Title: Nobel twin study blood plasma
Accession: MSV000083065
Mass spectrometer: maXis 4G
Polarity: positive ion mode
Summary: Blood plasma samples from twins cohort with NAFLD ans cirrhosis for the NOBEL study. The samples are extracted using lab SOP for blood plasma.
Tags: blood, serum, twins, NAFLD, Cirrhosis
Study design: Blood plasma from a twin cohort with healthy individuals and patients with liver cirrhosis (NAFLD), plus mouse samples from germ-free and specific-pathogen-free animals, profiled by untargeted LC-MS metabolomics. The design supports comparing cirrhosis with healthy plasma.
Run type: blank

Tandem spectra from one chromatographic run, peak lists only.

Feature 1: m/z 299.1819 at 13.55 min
m/z,Int.
299.1834,100
297.3040,5
297.1268,6
279.2363,7
270.0973,5
267.9925,5
256.2631,6
254.1745,5
252.8733,5
212.9483,6
205.1284,7
198.9941,5
184.8895,5
180.9138,8
173.0676,6
155.0578,5
151.1159,6
84.0873,6

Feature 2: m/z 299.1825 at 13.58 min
m/z,Int.
299.1841,100
297.1156,4
279.2308,6
257.1055,5
254.1846,5
253.9095,6
241.8775,7
240.1286,6
239.1254,4
187.9820,4
183.0099,4
170.0686,6
169.1844,4
159.0807,6
152.8259,6
140.1154,7
80.9491,7

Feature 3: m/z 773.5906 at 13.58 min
m/z,Int.
773.5874,14
770.6008,6
769.5991,8
185.0764,7
184.0738,100
124.9976,7

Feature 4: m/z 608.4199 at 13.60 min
m/z,Int.
608.4203,100
605.4427,8
605.2946,7
442.0946,8
438.8677,7
427.2524,8
403.0017,8
378.3411,7
337.1152,8
312.8498,7
306.8130,9
259.1309,10
253.2720,8
226.0450,8
217.0861,10
195.0336,11
181.1574,10
80.9440,7

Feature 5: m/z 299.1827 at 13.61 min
m/z,Int.
299.1815,100
289.1503,6
285.1690,6
284.1048,7
261.2196,6
253.1752,7
251.9566,5
247.0630,13
239.1335,7
225.2151,7
222.1965,6
220.9846,5
181.0512,6
144.0862,8
135.0317,10

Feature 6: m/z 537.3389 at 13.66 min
m/z,Int.
537.3376,100
534.2948,5
471.8013,6
453.7906,7
426.8077,6
318.7948,6
299.3157,7
283.0998,5
282.2806,20
281.9149,7
271.1135,7
223.0674,6
215.7817,6
210.8801,5
196.0129,5
193.0743,6
190.9089,9
151.1472,6

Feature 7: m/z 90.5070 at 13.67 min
m/z,Int.
88.1364,14
88.0039,100

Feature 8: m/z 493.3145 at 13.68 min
m/z,Int.
493.3125,100
491.4139,10
491.1797,12
489.8101,12
460.3135,8
396.1080,9
314.7991,10
281.2682,10
243.1148,9
242.8033,8
209.0836,11
199.0633,11
196.9877,9
190.0578,10
172.0676,8
138.9069,9
126.0795,9
80.9422,13

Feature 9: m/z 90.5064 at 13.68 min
m/z,Int.
88.0037,100
84.0047,23

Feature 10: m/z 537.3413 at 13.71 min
m/z,Int.
537.3440,100
535.4971,6
535.3293,7
523.4142,9
496.9707,6
489.8055,21
462.8466,6
318.7886,6
306.7860,9
299.1876,8
288.7992,7
282.2765,23
281.2916,11
254.8231,9
195.1142,8
190.9063,11
158.9615,10
96.9215,6

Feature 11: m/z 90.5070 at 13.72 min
m/z,Int.
88.9999,33
88.0041,100
78.9977,36

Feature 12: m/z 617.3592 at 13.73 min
m/z,Int.
617.3572,100
615.5787,29
614.2764,17
543.5001,17
354.1330,22
336.1260,18
332.0940,19
297.2175,16
276.0317,26
263.2630,18
259.1700,41
224.1281,16
220.1737,21
219.1764,67
213.0654,16
204.1161,26
203.1430,24
163.1089,26

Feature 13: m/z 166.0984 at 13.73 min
m/z,Int.
166.0990,100
150.0705,5
148.0746,7
138.0921,4
136.9724,8
125.0682,10
124.0872,54
110.0750,6
107.0588,6
95.0143,5
83.0578,5
80.9485,10

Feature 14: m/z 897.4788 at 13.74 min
m/z,Int.
895.5116,11
730.3061,10
729.3005,24
727.5876,12
712.3067,11
676.3596,17
675.3666,28
620.2939,38
619.2903,40
564.2325,58
563.2307,100
305.9780,21
184.0748,10
164.1138,35
163.1116,62
147.0798,10
107.0485,27
83.0489,20

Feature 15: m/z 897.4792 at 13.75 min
m/z,Int.
730.2737,10
729.2904,29
676.3558,12
675.3568,25
621.2931,10
620.2955,28
619.3036,31
564.2369,15
563.2283,100
415.1739,11
219.1724,23
205.1223,11
164.1117,10
163.1130,45
147.0830,10
146.9842,18
121.0630,13
83.0507,12

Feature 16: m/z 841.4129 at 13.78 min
m/z,Int.
730.3076,16
711.2869,29
676.3535,19
620.2954,51
619.2864,52
564.2673,26
564.2200,28
563.2252,100
415.1713,20
289.1603,18
220.1799,45
219.1741,46
184.0728,56
183.0611,18
163.1133,35
159.0826,27
108.0526,16
107.0520,24

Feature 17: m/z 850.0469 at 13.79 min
m/z,Int.
850.0466,22
808.9985,21
808.0009,100
807.9050,12
722.5795,10
668.5558,8
668.5186,8
655.9672,8
583.9648,8
446.1114,9
355.0736,10
299.9266,14
260.9206,8
253.9669,9
246.9247,8
184.0740,13
125.0002,7
110.0689,7

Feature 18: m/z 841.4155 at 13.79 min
m/z,Int.
838.6837,17
837.3905,14
729.2906,18
721.5654,18
711.2766,15
664.5173,15
619.2862,80
564.2314,26
563.2246,82
555.4781,15
498.4110,15
185.0798,20
184.0711,44
181.0228,19
163.1108,100
161.0618,15
147.0833,14
107.0527,16

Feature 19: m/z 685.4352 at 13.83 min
m/z,Int.
685.4312,100
586.8765,12
526.7262,14
513.9714,15
468.7651,13
456.7341,17
406.8586,12
371.0911,12
369.3371,14
369.1928,13
364.7828,15
352.2111,14
217.1907,17
217.0010,12
208.9159,18
190.8993,30
119.9599,13
96.9231,11

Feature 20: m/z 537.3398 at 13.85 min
m/z,Int.
537.3442,100
535.5278,8
535.3141,9
489.7994,22
489.2580,7
450.2306,8
374.1975,7
354.8147,10
341.0113,9
283.2821,9
235.2030,7
205.1693,10
198.8602,20
173.0711,7
172.8630,9
161.0948,8
140.9106,7
125.0803,7

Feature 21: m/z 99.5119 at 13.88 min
m/z,Int.
98.0064,14
97.0094,100
89.0024,8
88.0021,33
84.9441,10
78.9995,14

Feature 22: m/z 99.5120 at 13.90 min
m/z,Int.
97.0079,100
93.9986,11
88.0029,49
79.9922,22
78.9984,19
75.9448,23

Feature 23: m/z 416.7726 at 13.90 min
m/z,Int.
364.9975,13
281.1642,9
263.8788,9
259.2297,9
253.0523,11
250.8482,9
216.0393,11
208.9080,10
208.8151,8
204.8663,14
189.0053,8
184.0717,9
135.0024,11
132.9899,8
107.9648,9
90.9762,11
82.9448,16
80.9477,100

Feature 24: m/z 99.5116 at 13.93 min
m/z,Int.
97.9991,18
97.0093,34
93.0007,17
88.0047,100
78.9975,15

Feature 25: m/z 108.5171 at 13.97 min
m/z,Int.
93.9536,58
88.0028,100

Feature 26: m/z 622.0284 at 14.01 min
m/z,Int.
622.0282,100
539.9946,6
432.1997,6
311.9465,6
289.1157,6
287.9539,10
277.1745,5
250.9095,15
245.9398,6
226.9164,5
207.9944,6
196.0736,8
188.9892,6
184.8795,6
174.9773,5
135.0042,5
117.9625,7
80.9454,7

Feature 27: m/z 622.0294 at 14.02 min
m/z,Int.
622.0264,100
540.0043,9
538.0148,8
502.7005,8
479.0146,10
455.9926,11
450.1494,9
393.9774,32
332.9949,9
311.9413,8
309.9491,8
305.1417,12
212.9155,11
203.2353,10
190.8992,11
183.0583,11
172.0138,9
82.9463,10

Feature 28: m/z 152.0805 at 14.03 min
m/z,Int.
152.0792,100
135.0535,39
134.9430,26
133.9758,25
118.9650,43
111.0204,31
110.0713,52
108.0800,26

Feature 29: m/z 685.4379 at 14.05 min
m/z,Int.
685.4296,100
683.5975,29
569.9081,13
524.9498,13
480.6809,14
445.2769,15
426.7998,13
403.3133,13
379.0006,14
342.7760,13
291.3057,12
252.2305,15
241.8997,12
237.0917,12
191.9119,13
184.0735,13
109.0921,14
80.9494,22

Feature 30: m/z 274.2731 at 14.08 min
m/z,Int.
274.2760,100
256.2604,4
254.2491,4
233.1196,5
223.8184,3
221.0970,5
217.1941,5
200.0758,5
161.0802,6
160.1233,4
116.9708,6
107.9702,7
102.0898,8
88.0728,7
82.9442,11
80.9494,7

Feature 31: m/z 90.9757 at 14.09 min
m/z,Int.
88.0016,100
78.9983,66

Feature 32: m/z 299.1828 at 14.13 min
m/z,Int.
299.1842,100
286.1561,6
274.1032,4
255.1549,4
234.8976,3
204.1810,4
158.9622,3
148.0837,2
140.8999,5
137.9698,2
113.0580,6
80.9484,12

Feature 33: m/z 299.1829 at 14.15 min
m/z,Int.
299.1831,100
273.1016,5
257.1025,2
256.2677,6
253.1752,7
251.9614,2
216.1230,4
197.0650,3
184.8908,5
162.9024,4
156.9855,4
152.1157,4
150.0924,4
121.9047,7
107.9672,4
101.0122,1
100.8824,5
82.9429,5

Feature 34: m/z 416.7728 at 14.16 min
m/z,Int.
415.0157,8
414.3590,10
414.2657,7
379.1421,8
349.1633,7
337.9636,7
250.1553,11
212.9211,16
209.0537,7
191.0224,10
190.8999,8
184.9342,7
180.8680,7
165.9276,8
139.0461,9
90.9758,8
82.9432,19
80.9468,100

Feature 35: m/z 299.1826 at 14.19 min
m/z,Int.
299.1834,100
297.1302,5
279.2365,5
272.9044,6
263.1451,5
258.7502,5
241.9016,5
241.1035,6
226.0867,5
211.9637,8
210.0535,5
177.0559,6
175.0398,5
162.9105,5
158.9619,7
85.0635,5
82.9461,5
80.9472,8

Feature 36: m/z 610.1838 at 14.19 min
m/z,Int.
610.1873,41
593.1654,11
578.1151,10
400.9839,14
357.0606,13
356.0698,28
355.0677,100
323.1010,10
312.8688,10
301.0630,15
299.0607,28
285.0123,19
281.0473,16
268.9791,19
266.9928,12
239.0971,49
223.0765,10
221.0851,25

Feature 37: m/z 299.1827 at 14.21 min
m/z,Int.
299.1841,100
279.1373,3
273.1434,4
253.1791,10
252.8586,3
238.9066,2
227.0721,5
215.8884,3
195.1241,4
191.8686,1
184.8870,5
172.0631,4
158.9644,2
90.9762,2

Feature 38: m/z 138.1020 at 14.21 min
m/z,Int.
138.1003,100
123.0611,16
121.0780,12
119.9568,8
98.9609,5
80.9471,23

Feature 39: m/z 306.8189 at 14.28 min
m/z,Int.
305.2307,7
305.1627,18
299.9036,5
283.0480,5
253.9011,4
251.1256,8
233.8777,5
218.8905,5
211.0888,6
190.9100,4
170.0840,4
151.0616,5
140.9043,13
138.9068,47
133.9822,4
107.0704,4
82.9442,9
80.9469,100

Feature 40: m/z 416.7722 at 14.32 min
m/z,Int.
396.9237,12
363.1624,15
352.7632,14
316.0977,11
249.0926,12
238.9900,12
237.1471,11
216.9292,11
216.0029,18
215.0395,11
196.8566,16
180.8724,12
151.1523,14
134.0139,14
123.0398,11
96.9230,12
82.9442,28
80.9465,100

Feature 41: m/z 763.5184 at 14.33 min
m/z,Int.
761.6456,6
761.5815,9
760.5919,14
185.0765,9
184.0729,90
102.0700,7
101.0704,100

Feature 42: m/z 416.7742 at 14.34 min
m/z,Int.
370.0113,10
343.2156,10
342.0757,8
251.1351,15
249.0887,10
242.8272,16
222.0009,9
216.9233,11
190.8953,7
189.0116,12
184.9838,7
125.0017,11
123.0250,8
119.0868,10
116.9709,15
107.9624,7
82.9441,27
80.9475,100

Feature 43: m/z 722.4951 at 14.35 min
m/z,Int.
686.4390,29
685.4367,100
664.4568,6
663.4536,17
551.3282,8
495.2654,8
439.2015,5
383.1407,4

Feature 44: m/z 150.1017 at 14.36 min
m/z,Int.
150.1017,100
148.1122,40
134.0590,22
133.9314,70
126.9658,42
122.0564,24
111.0511,30
110.0816,46
108.0524,10
107.0625,31
90.9755,29
80.9470,42

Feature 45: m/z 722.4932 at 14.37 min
m/z,Int.
686.4388,31
685.4359,100
664.4582,7
663.4561,12
551.3288,8
495.2660,10
439.2017,6
383.1402,5
327.0779,5

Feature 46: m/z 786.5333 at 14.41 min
m/z,Int.
185.0753,4
184.0730,65
125.0817,19
124.9994,4
124.0864,100
123.0908,4

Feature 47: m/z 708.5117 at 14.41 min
m/z,Int.
708.5163,49
687.4728,15
664.4525,38
663.4492,80
609.3921,13
608.3888,15
607.3907,60
552.3361,33
551.3312,80
496.2664,31
495.2645,100
440.2090,19
439.2031,80
383.1383,57
328.0895,13
327.0775,43
184.0721,9
147.1139,9

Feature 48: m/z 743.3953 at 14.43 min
m/z,Int.
743.3945,10
687.4406,12
686.4396,47
685.4384,100
184.0727,22
87.0532,5
83.0604,10
80.9476,8

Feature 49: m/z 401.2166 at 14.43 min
m/z,Int.
389.7101,24
381.7006,16
360.6898,20
360.1949,37
354.1842,44
353.6766,59
353.1798,100
352.6833,93
280.0803,16
273.1147,17
266.0507,15
263.1301,16
233.1208,15
233.0811,15
222.0224,19
206.9046,16
191.1415,15
137.0576,15

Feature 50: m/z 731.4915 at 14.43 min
m/z,Int.
688.4467,22
687.4436,100
686.4388,70
184.0730,9

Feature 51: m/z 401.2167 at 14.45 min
m/z,Int.
389.7186,16
380.1858,14
354.1780,22
353.6686,24
353.1791,55
352.6792,100
345.6613,15
344.6703,19
311.0342,14
278.0803,29
262.0586,14
253.0928,20
248.0735,14
236.0746,15
232.0633,17
185.9931,15
113.0694,15
80.9480,14

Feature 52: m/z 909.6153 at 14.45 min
m/z,Int.
907.5200,4
743.3924,7
687.4666,5
686.4387,19
685.4345,50
254.1345,4
249.1333,4
248.1680,18
247.1673,100
245.0978,6
243.1461,4
206.1393,5
148.0863,5
124.0865,100

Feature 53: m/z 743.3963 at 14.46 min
m/z,Int.
743.3920,12
687.4443,11
686.4392,41
685.4338,100
184.0733,38
124.9993,6
83.0588,13
80.9471,6

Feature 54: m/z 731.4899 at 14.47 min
m/z,Int.
688.4489,18
687.4431,100
686.4391,84
685.4361,9
184.0713,17

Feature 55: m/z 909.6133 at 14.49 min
m/z,Int.
849.0579,6
686.4388,10
685.4332,33
286.9939,6
283.0213,6
248.1659,12
247.1659,100
206.1352,5
124.0863,46

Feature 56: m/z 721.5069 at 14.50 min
m/z,Int.
719.5394,5
686.4369,12
685.4366,100
685.3430,6
666.4904,4
664.4631,5
663.4510,9
551.3291,6
495.2723,8
439.2035,8
327.0805,6
184.0748,14
158.9615,6
125.0003,4

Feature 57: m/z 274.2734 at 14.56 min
m/z,Int.
274.2757,100
272.1486,4
256.2502,3
247.1648,3
230.1432,4
218.9280,3
215.9949,3
215.0900,5
206.8969,3
173.9888,3
172.0761,4
167.9940,3
149.0699,3
128.8260,3
106.0828,4
88.0742,4
87.9748,4
80.9469,13

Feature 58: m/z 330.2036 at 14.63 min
m/z,Int.
330.2030,22
230.1385,7
208.1286,14
207.1243,100
166.1161,8
166.0968,11
165.1143,30
148.0846,4
124.0847,53

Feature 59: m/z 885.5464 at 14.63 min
m/z,Int.
885.5511,98
882.5301,13
816.5752,11
629.5565,8
627.5416,14
626.5201,6
625.5029,8
604.5424,18
603.5416,23
502.3395,7
341.3070,8
284.0210,19
283.0180,100
263.2367,9
216.9233,7
184.0708,8
143.1447,7
109.1023,9

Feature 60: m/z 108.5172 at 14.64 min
m/z,Int.
98.0097,47
97.0057,44
88.9993,13
88.0034,100
82.0526,31
78.9972,47

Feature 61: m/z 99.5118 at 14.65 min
m/z,Int.
98.0060,24
97.0089,100
89.0009,22
88.0040,94
83.9951,8
79.9961,6
78.9986,22

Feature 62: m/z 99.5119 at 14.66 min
m/z,Int.
98.0066,26
97.0092,100
93.0013,6
89.0014,12
88.0038,71
83.9954,4
78.9988,23

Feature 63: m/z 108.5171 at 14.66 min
m/z,Int.
107.0157,44
106.0163,29
100.0114,12
98.9382,8
98.0129,84
97.0084,100
93.9552,9
91.0552,21
90.9986,12
89.0090,17
88.0027,68
86.0075,15
84.9945,12
83.9948,26
80.9309,10
79.0004,12

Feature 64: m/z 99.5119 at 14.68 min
m/z,Int.
98.0056,20
97.0092,100
89.0019,13
88.0039,71
83.9967,8
78.9990,18

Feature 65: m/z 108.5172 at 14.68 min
m/z,Int.
107.0143,21
106.0169,18
100.0148,9
98.9984,6
98.0130,100
97.0093,34
96.0102,16
90.0022,8
88.0044,33
87.0045,35
83.9985,8
80.0106,6
78.9974,6
76.9994,7
76.9446,5

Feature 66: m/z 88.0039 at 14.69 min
m/z,Int.
88.0050,100
78.9917,16
77.9970,38

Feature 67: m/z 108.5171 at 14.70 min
m/z,Int.
106.0139,11
105.0156,7
99.9449,6
98.0132,51
97.0099,19
96.0336,4
96.0087,39
88.9998,4
88.0035,11
87.0037,100
77.9992,14

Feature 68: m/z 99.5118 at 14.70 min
m/z,Int.
98.0053,25
97.0091,100
96.0095,9
89.0000,10
88.0038,89
87.0034,19
83.9958,7
78.9984,33
77.9981,6

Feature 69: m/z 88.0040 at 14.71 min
m/z,Int.
88.0059,39
86.0047,58
83.9924,19
81.9390,65
78.0564,39
77.9988,68
77.0014,100

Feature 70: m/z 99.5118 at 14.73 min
m/z,Int.
98.0049,18
97.0095,100
96.0093,27
89.0020,6
88.0228,14
88.0043,85
87.0032,37
83.9974,10
79.0170,7
78.9990,15
78.0000,6

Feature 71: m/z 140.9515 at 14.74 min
m/z,Int.
140.9512,100
131.9706,4
131.9535,4
129.9609,3
126.9767,5
126.0426,4
118.9684,9
118.9423,4
117.9594,5
116.9730,5
113.9647,14
109.0419,3
108.9580,5
97.9678,4
90.9464,3
84.9589,10
84.9357,3
83.9284,3

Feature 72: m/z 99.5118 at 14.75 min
m/z,Int.
97.9993,9
97.0276,18
97.0083,75
96.0365,7
96.0101,27
94.0305,9
88.9998,8
88.0266,5
88.0040,100
87.0044,36
85.0226,7
81.9605,5
81.0745,7
79.9994,12
79.0193,6
78.9988,17
78.0239,6

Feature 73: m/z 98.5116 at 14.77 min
m/z,Int.
97.0089,83
96.0364,13
96.0089,76
88.0242,11
88.0052,53
87.0264,11
87.0037,100
86.0063,14
82.9937,8
80.9874,11
77.9986,21

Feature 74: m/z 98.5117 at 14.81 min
m/z,Int.
97.0099,16
96.0298,9
96.0091,87
95.0242,6
88.0461,5
88.0047,17
87.0040,100
86.0051,14
83.9947,6
82.9411,5
81.9592,6
80.9917,5
78.9980,6
77.9978,27
